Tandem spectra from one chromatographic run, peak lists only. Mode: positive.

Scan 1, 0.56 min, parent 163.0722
91.051, 8
98.977, 8
105.033, 35
106.037, 11
127.975, 6
135.055, 5
136.955, 6
139.978, 11
151.072, 6
163.075, 100

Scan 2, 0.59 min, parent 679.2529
337.104, 61
338.101, 6
338.746, 3
365.136, 100
366.135, 15
367.145, 3
407.717, 3

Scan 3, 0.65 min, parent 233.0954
105.032, 100
154.941, 21
190.980, 18
197.012, 25
200.941, 31
209.064, 24
212.957, 15
212.988, 18
216.035, 18
218.077, 22

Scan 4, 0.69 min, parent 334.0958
89.059, 3
105.032, 9
147.868, 3
149.059, 100
150.063, 10
215.020, 6
329.182, 3
334.095, 27

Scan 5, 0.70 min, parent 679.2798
163.072, 3
198.940, 4
321.962, 3
337.102, 54
338.107, 13
365.027, 4
365.135, 100
366.143, 31
367.135, 4
505.495, 3

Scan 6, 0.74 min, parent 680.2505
215.224, 3
276.769, 3
334.094, 3
337.104, 64
338.109, 7
365.134, 100
366.138, 28
367.143, 4
637.540, 4
677.219, 3

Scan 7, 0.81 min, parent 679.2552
337.104, 62
338.108, 8
339.107, 4
343.174, 3
365.137, 100
366.136, 24
367.143, 4
379.758, 4
564.953, 3
662.414, 3

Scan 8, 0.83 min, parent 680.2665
337.106, 48
338.108, 8
365.135, 100
366.138, 32
366.305, 4
367.132, 4

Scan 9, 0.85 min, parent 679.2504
237.794, 3
337.104, 54
338.109, 7
365.136, 100
366.133, 23
466.936, 3

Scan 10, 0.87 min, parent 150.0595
77.034, 11
99.000, 9
105.031, 73
106.038, 13
133.075, 7
150.062, 100

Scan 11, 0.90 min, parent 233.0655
96.997, 22
105.031, 100
151.011, 17
163.077, 18
197.014, 46
208.932, 19
209.065, 88
209.224, 18
210.069, 17
215.026, 31

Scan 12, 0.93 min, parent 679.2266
337.104, 40
338.111, 13
365.133, 100
366.138, 26

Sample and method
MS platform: maXis
Preparation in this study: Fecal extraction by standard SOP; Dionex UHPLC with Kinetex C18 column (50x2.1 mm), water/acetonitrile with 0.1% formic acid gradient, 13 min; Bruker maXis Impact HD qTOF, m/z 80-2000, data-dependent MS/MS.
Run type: pooled QC
Study: Danone fermentation study
Keywords: fecal, fermentation, fermented foods
